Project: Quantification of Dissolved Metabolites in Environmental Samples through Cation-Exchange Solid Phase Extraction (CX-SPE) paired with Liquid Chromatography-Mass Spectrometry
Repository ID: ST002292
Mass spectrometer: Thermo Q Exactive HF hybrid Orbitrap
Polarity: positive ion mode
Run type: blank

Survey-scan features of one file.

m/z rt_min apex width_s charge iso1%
352.260 11.50 1.3e4 21 - -
294.952 11.52 7.0e4 243 - -
416.848 11.52 2.8e4 20 - -
225.087 11.52 1.9e4 10 - -
722.510 11.52 1.8e4 73 - -
150.113 11.52 1.5e4 20 - -
407.050 11.52 1.5e4 21 - -
186.222 11.52 1.3e4 27 - -
210.998 11.54 2.4e4 19 - -
141.983 11.54 2.2e4 168 - -
148.097 11.54 1.7e4 69 - -
413.266 11.54 1.6e4 75 - -
229.199 11.54 1.5e4 9 - -
279.903 11.55 2.5e4 58 - -
304.900 11.55 1.6e4 60 - -
154.086 11.57 1.6e4 10 - -
166.086 11.57 1.5e4 11 - -
193.002 11.58 4.8e4 188 - -
130.098 11.60 3.1e4 5 - -
114.103 11.60 3.0e4 8 - -
217.107 11.60 1.7e4 72 - -
313.997 11.60 1.6e4 18 - -
139.098 11.60 1.6e4 25 - -
181.170 11.60 1.4e4 23 - -
139.075 11.60 1.3e4 5 - -
335.978 11.62 2.2e4 129 - -
369.101 11.62 1.6e4 10 - -
127.050 11.65 1.5e4 12 - -
160.023 11.66 1.4e4 18 - -
108.045 11.68 1.4e4 9 - -
90.056 11.71 8.6e4 14 - -
207.018 11.71 5.1e4 192 - -
148.061 11.71 4.7e4 44 - -
216.096 11.71 2.0e4 26 - -
130.050 11.73 1.6e4 40 - -
467.147 11.74 1.9e4 65 - -
422.185 11.74 1.5e4 18 - -
76.040 11.76 4.1e4 18 - -
678.996 11.76 1.8e4 96 - -
515.988 11.76 1.6e4 33 - -
141.066 11.76 1.4e4 29 - -
137.082 11.78 1.4e4 12 - -
103.051 11.81 7.3e4 10 - -
63.064 11.81 1.4e4 26 - -
132.077 11.82 3.0e4 12 - -
133.064 11.82 1.9e4 34 - -
360.150 11.84 4.3e4 19 - -
354.027 11.84 1.4e4 22 - -
117.066 11.86 7.9e4 13 - -
130.098 11.86 3.9e4 9 - -
114.103 11.86 3.5e4 5 - -
152.118 11.86 1.6e4 28 - -
369.101 11.86 1.6e4 12 - -
366.109 11.87 1.8e4 18 - -
291.069 11.89 1.6e4 25 - -
180.982 11.91 1.4e4 42 - -
300.885 12.02 6.8e4 73 - -
378.863 12.02 2.9e4 77 - -
352.047 12.02 2.3e4 69 - -
262.900 12.02 1.6e4 51 - -
416.374 12.02 1.4e4 17 - -
218.936 12.04 8.0e4 106 - -
213.094 12.04 3.2e4 13 - -
134.045 12.04 2.9e4 20 - -
276.895 12.04 2.0e4 82 - -
210.930 12.04 1.5e4 25 - -
374.029 12.05 1.6e4 49 - -
336.862 12.07 2.3e4 100 - -
313.996 12.07 1.7e4 179 - -
222.950 12.07 1.7e4 48 - -
143.154 12.07 1.6e4 32 - -
150.091 12.07 1.4e4 26 - -
176.103 12.09 3.5e4 18 - -
209.013 12.09 2.2e4 182 - -
198.085 12.09 1.9e4 14 - -
131.163 12.10 1.9e4 144 - -
347.139 12.12 2.0e4 13 - -
274.996 12.12 1.8e4 11 - -
98.985 12.12 1.5e4 15 - -
133.063 12.15 1.8e4 5 - -
302.305 12.15 1.4e4 12 - -
139.098 12.17 2.3e4 41 - -
134.071 12.17 1.4e4 13 - -
251.055 12.17 1.4e4 16 - -
140.959 12.18 7.7e4 71 - -
402.884 12.18 1.6e4 46 - -
280.900 12.20 1.9e4 76 - -
141.102 12.20 1.8e4 42 - -
360.852 12.20 1.5e4 59 - -
107.967 12.20 1.5e4 138 - -
391.961 12.20 1.4e4 5 - -
88.087 12.23 2.9e4 12 - -
102.067 12.25 5.3e4 13 - -
113.108 12.27 9.7e4 20 - -
99.092 12.27 5.2e4 18 - -
142.098 12.27 3.8e4 22 - -
169.109 12.27 3.2e4 18 - -
116.082 12.27 2.6e4 15 - -
141.077 12.27 1.8e4 15 - -
181.109 12.27 1.7e4 13 - -
157.109 12.27 1.6e4 12 - -
141.066 12.27 1.6e4 28 - -
115.050 12.27 1.6e4 20 - -
127.062 12.27 1.4e4 12 - -
106.053 12.29 3.8e4 28 - -
201.033 12.29 3.1e4 12 - -
127.050 12.30 1.5e4 32 - -
290.884 12.35 1.5e4 23 - -
242.223 12.35 1.5e4 61 - -
133.063 12.37 1.8e4 26 - -
86.072 12.37 1.6e4 134 - -
74.080 12.37 1.5e4 19 - -
304.176 12.37 1.4e4 32 - -
252.144 12.37 1.4e4 14 - -
114.103 12.39 6.3e4 8 - -
156.991 12.39 4.8e4 114 - -
128.118 12.39 3.2e4 6 - -
167.093 12.39 2.1e4 32 - -
152.118 12.39 2.1e4 13 - -
155.093 12.39 2.0e4 17 - -
156.113 12.39 2.0e4 7 - -
158.986 12.39 1.9e4 137 - -
170.129 12.39 1.8e4 24 - -
137.082 12.39 1.7e4 33 - -
89.035 12.39 1.5e4 5 - -
137.107 12.39 1.4e4 60 - -
161.129 12.40 4.5e4 154 - -
120.941 12.40 1.9e4 53 - -
230.150 12.40 1.8e4 193 - -
144.113 12.42 2.8e4 17 - -
153.114 12.42 2.5e4 9 - -
170.093 12.42 2.0e4 16 - -
183.124 12.42 1.6e4 12 - -
354.027 12.42 1.6e4 23 - -
186.953 12.42 1.5e4 51 - -
416.373 12.42 1.5e4 87 - -
130.098 12.43 5.1e4 8 - -
167.154 12.45 1.7e4 18 - -
232.912 12.45 1.5e4 57 - -
148.097 12.45 1.4e4 53 - -
240.918 12.47 3.5e4 65 - -
340.042 12.48 1.6e4 54 - -
108.081 12.48 1.5e4 182 - -
332.869 12.48 1.4e4 22 - -
106.066 12.48 1.4e4 10 - -
112.062 12.50 5.8e4 13 - -
256.059 12.50 4.9e4 166 - -
292.876 12.50 3.6e4 45 - -
120.056 12.50 3.1e4 16 - -
322.867 12.50 2.5e4 59 - -
226.905 12.50 2.2e4 62 - -
402.016 12.50 2.2e4 57 - -
318.900 12.50 1.8e4 42 - -
97.051 12.50 1.8e4 41 - -
108.045 12.50 1.7e4 29 - -
85.051 12.50 1.6e4 16 - -
134.097 12.50 1.5e4 13 - -
317.997 12.50 1.5e4 31 - -
120.081 12.52 1.7e4 32 - -
232.062 12.52 1.5e4 81 - -
70.041 12.52 1.5e4 17 - -
135.067 12.52 1.3e4 10 - -
169.097 12.58 1.3e4 36 - -
587.750 12.60 2.1e4 93 - -
84.081 12.61 1.8e4 19 - -
217.107 12.61 1.6e4 246 - -
369.101 12.61 1.5e4 10 - -
89.060 12.63 1.4e4 20 - -
483.110 12.65 8.9e4 12 - -
461.128 12.65 8.1e4 12 - -
393.120 12.65 6.1e4 11 - -
337.153 12.65 4.0e4 13 - -
379.150 12.65 3.8e4 12 - -
398.125 12.65 3.2e4 12 - -
457.087 12.65 2.6e4 10 - -
89.042 12.65 2.1e4 12 - -
477.104 12.65 1.7e4 9 - -
497.095 12.65 1.7e4 8 - -
527.159 12.65 1.6e4 15 - -
151.070 12.65 1.5e4 8 - -
62.049 12.65 1.5e4 47 - -
178.036 12.65 1.4e4 11 - -
588.233 12.66 8.6e4 12 - -
106.053 12.66 3.6e4 164 - -
437.101 12.66 2.7e4 12 - -
374.195 12.66 2.3e4 13 - -
505.092 12.66 2.2e4 13 - -
194.997 12.66 2.0e4 192 - -
464.993 12.66 1.9e4 184 - -
250.178 12.66 1.5e4 25 - -
150.091 12.66 1.4e4 156 - -
121.966 12.66 1.3e4 20 - -
435.105 12.68 7.5e4 13 - -
610.215 12.68 1.5e4 8 - -
482.107 12.68 1.5e4 9 - -
167.093 12.68 1.5e4 19 - -
252.048 12.71 1.4e4 19 - -
251.055 12.73 1.6e4 11 - -
521.180 12.74 3.6e4 8 - -
543.162 12.74 2.4e4 7 - -
296.045 12.74 2.3e4 17 - -
571.151 12.74 1.7e4 5 - -
722.510 12.74 1.5e4 120 - -
151.050 12.74 1.4e4 15 - -
228.997 12.76 1.2e5 12 - -
378.111 12.76 5.0e4 12 - -
400.093 12.76 4.5e4 10 - -
587.249 12.76 4.1e4 60 - -
246.964 12.76 3.9e4 13 - -
333.039 12.76 3.7e4 10 - -
311.057 12.76 3.5e4 9 - -
172.024 12.76 2.0e4 12 - -
133.064 12.76 2.0e4 144 - -
458.052 12.76 1.6e4 11 - -
176.139 12.76 1.4e4 60 - -
162.998 12.76 1.4e4 7 - -
355.021 12.78 3.3e4 10 - -
105.074 12.79 1.5e4 147 - -
204.979 12.81 2.7e4 11 - -
244.971 12.81 1.4e4 9 - -
127.025 12.82 8.0e4 13 - -
238.976 12.82 7.4e4 12 - -
294.969 12.82 5.9e4 13 - -
195.013 12.82 2.1e4 11 - -
286.956 12.82 2.0e4 13 - -
428.083 12.82 1.8e4 9 - -
422.074 12.82 1.6e4 10 - -
137.107 12.82 1.5e4 39 - -
450.065 12.82 1.4e4 7 - -
353.207 12.82 1.4e4 60 - -
334.962 12.84 2.4e4 14 - -
184.980 12.84 1.7e4 26 - -
352.928 12.84 1.5e4 9 - -
167.154 12.84 1.5e4 24 - -
278.969 12.86 1.9e4 10 - -
318.301 12.89 1.5e4 8 - -
279.903 12.89 1.4e4 35 - -
322.867 12.92 2.2e4 53 - -
213.094 12.94 2.8e4 5 - -
114.103 12.97 1.4e4 28 - -
430.022 12.97 1.4e4 40 - -
262.900 13.02 2.0e4 67 - -
189.114 13.02 1.6e4 79 - -
252.025 13.04 3.9e4 86 - -
145.097 13.04 1.4e4 32 - -
397.974 13.05 1.4e4 80 - -
176.139 13.05 1.4e4 52 - -
336.862 13.07 2.0e4 34 - -
137.071 13.07 1.4e4 83 - -
202.934 13.09 3.1e4 87 - -
232.912 13.09 1.9e4 90 - -
296.053 13.10 6.1e4 89 - -
149.060 13.10 1.4e4 102 - -
78.956 13.12 4.6e4 197 - -
285.229 13.12 1.6e4 16 - -
212.033 13.13 1.1e5 168 - -
402.016 13.15 2.8e4 88 - -
276.895 13.15 1.6e4 71 - -
126.078 13.17 2.1e4 25 - -
184.920 13.20 2.7e4 88 - -
120.941 13.20 2.0e4 95 - -
195.088 13.20 1.4e4 29 - -
399.891 13.20 1.4e4 80 - -
222.950 13.22 1.7e4 87 - -
164.971 13.23 1.8e4 157 - -
98.097 13.23 1.4e4 33 - -
208.939 13.25 1.3e4 45 - -
356.881 13.26 2.0e4 33 - -
378.863 13.26 1.6e4 52 - -
157.134 13.28 1.9e4 123 - -
186.953 13.28 1.6e4 99 - -
167.093 13.28 1.4e4 36 - -
239.149 13.28 1.3e4 97 - -
151.050 13.33 1.3e4 85 - -
200.975 13.35 2.8e4 28 - -
340.042 13.35 2.0e4 38 - -
136.076 13.35 1.4e4 20 - -
536.166 13.35 1.3e4 15 - -
167.154 13.40 1.4e4 51 - -
181.034 13.44 8.8e4 219 - -
162.929 13.49 2.3e4 90 - -
240.967 13.49 1.5e4 21 - -
136.076 13.49 1.4e4 21 - -
115.964 13.51 1.9e4 173 - -
200.968 13.51 1.6e4 162 - -
195.088 13.51 1.4e4 18 - -
230.917 13.53 4.1e4 94 - -
208.934 13.53 3.5e4 89 - -
189.020 13.53 3.0e4 184 - -
178.993 13.53 2.9e4 25 - -
384.221 13.54 1.9e4 134 - -
355.935 13.54 1.4e4 120 - -
285.229 13.56 1.6e4 24 - -
296.918 13.62 3.6e4 86 - -
178.986 13.62 3.3e4 183 - -
180.982 13.62 1.9e4 124 - -
220.926 13.62 1.5e4 67 - -
304.175 13.62 1.4e4 360 - -
139.988 13.64 4.8e4 192 - -
292.876 13.66 4.8e4 86 - -
198.965 13.66 1.4e4 9 - -
214.984 13.67 2.6e4 168 - -
96.958 13.67 1.8e4 177 - -
290.884 13.70 2.6e4 91 - -
130.958 13.70 1.9e4 100 - -
167.107 13.72 1.5e4 87 - -
146.926 13.75 1.9e4 94 - -
540.211 13.75 1.5e4 84 - -
188.128 13.77 1.3e4 44 - -
260.981 13.79 1.9e4 12 - -
446.846 13.80 1.5e4 15 - -
305.048 13.82 1.7e4 18 - -
380.900 13.82 1.5e4 82 - -
424.864 13.83 1.4e4 19 - -
141.102 13.85 1.3e4 38 - -
340.882 13.87 5.4e4 85 - -
362.023 13.87 5.1e4 88 - -
144.113 13.87 2.1e4 36 - -
376.008 13.87 1.7e4 57 - -
317.997 13.87 1.5e4 85 - -
229.199 13.87 1.4e4 44 - -
120.056 13.88 5.0e4 15 - -
250.892 13.88 4.2e4 87 - -
246.965 13.88 3.4e4 13 - -
226.905 13.88 3.2e4 88 - -
85.051 13.88 2.7e4 17 - -
268.947 13.88 2.5e4 14 - -
106.066 13.88 2.4e4 23 - -
294.874 13.88 1.9e4 72 - -
137.107 13.88 1.5e4 42 - -
105.070 13.88 1.5e4 19 - -
158.097 13.88 1.4e4 13 - -
405.054 13.88 1.4e4 9 - -
160.902 13.88 1.4e4 32 - -
113.046 13.88 1.4e4 12 - -
70.066 13.90 1.0e5 26 - -
112.062 13.90 9.5e4 14 - -
96.056 13.90 9.5e4 15 - -
186.912 13.90 3.6e4 87 - -
144.081 13.90 2.7e4 17 - -
210.930 13.90 2.0e4 66 - -
108.045 13.90 1.8e4 30 - -
134.071 13.90 1.7e4 168 - -
134.097 13.90 1.7e4 35 - -
357.990 13.90 1.6e4 81 - -
466.991 13.90 1.4e4 24 - -
98.097 13.92 1.5e4 20 - -
136.076 13.93 1.6e4 53 - -
84.081 13.93 1.5e4 61 - -
92.071 13.97 3.4e4 359 - -
86.097 13.97 1.5e4 30 - -
164.930 14.00 2.5e4 72 - -
397.974 14.00 1.5e4 29 - -
103.095 14.01 1.4e4 87 - -
318.901 14.05 3.4e4 85 - -
446.846 14.05 1.4e4 10 - -
142.948 14.06 1.9e4 90 - -
384.221 14.06 1.6e4 74 - -
105.045 14.08 5.4e4 28 - -
126.970 14.08 3.2e4 44 - -
402.883 14.08 2.4e4 92 - -
222.879 14.08 1.6e4 53 - -
140.986 14.11 8.2e4 63 - -
126.078 14.11 2.6e4 77 - -
380.875 14.11 2.5e4 83 - -
276.962 14.11 2.0e4 37 - -
268.894 14.11 1.8e4 93 - -
432.238 14.11 1.5e4 34 - -
250.025 14.13 2.6e4 28 - -
149.060 14.13 1.7e4 183 - -
344.892 14.13 1.4e4 14 - -
424.865 14.13 1.4e4 8 - -
274.936 14.13 1.4e4 8 - -
332.869 14.15 2.4e4 84 - -
202.922 14.16 3.5e4 87 - -
322.910 14.16 2.7e4 89 - -
422.869 14.16 2.1e4 90 - -
286.859 14.16 1.6e4 14 - -
232.998 14.16 1.4e4 26 - -
447.347 14.16 1.4e4 26 - -
194.988 14.16 1.3e4 19 - -
208.939 14.20 1.5e4 29 - -
393.291 14.20 1.4e4 22 - -
254.980 14.21 1.7e4 26 - -
285.229 14.21 1.6e4 32 - -
304.900 14.23 1.6e4 90 - -
352.260 14.24 1.7e4 22 - -
98.097 14.24 1.4e4 6 - -
230.150 14.28 1.4e4 135 - -
436.912 14.29 1.4e4 12 - -
480.035 14.31 2.1e4 14 - -
306.921 14.31 1.7e4 17 - -
324.914 14.34 2.0e4 12 - -
284.921 14.36 3.3e4 15 - -
352.929 14.36 2.1e4 14 - -
414.930 14.36 1.6e4 15 - -
115.051 14.36 1.5e4 35 - -
304.923 14.38 4.4e4 15 - -
448.959 14.38 3.5e4 9 - -
492.923 14.38 3.2e4 10 - -
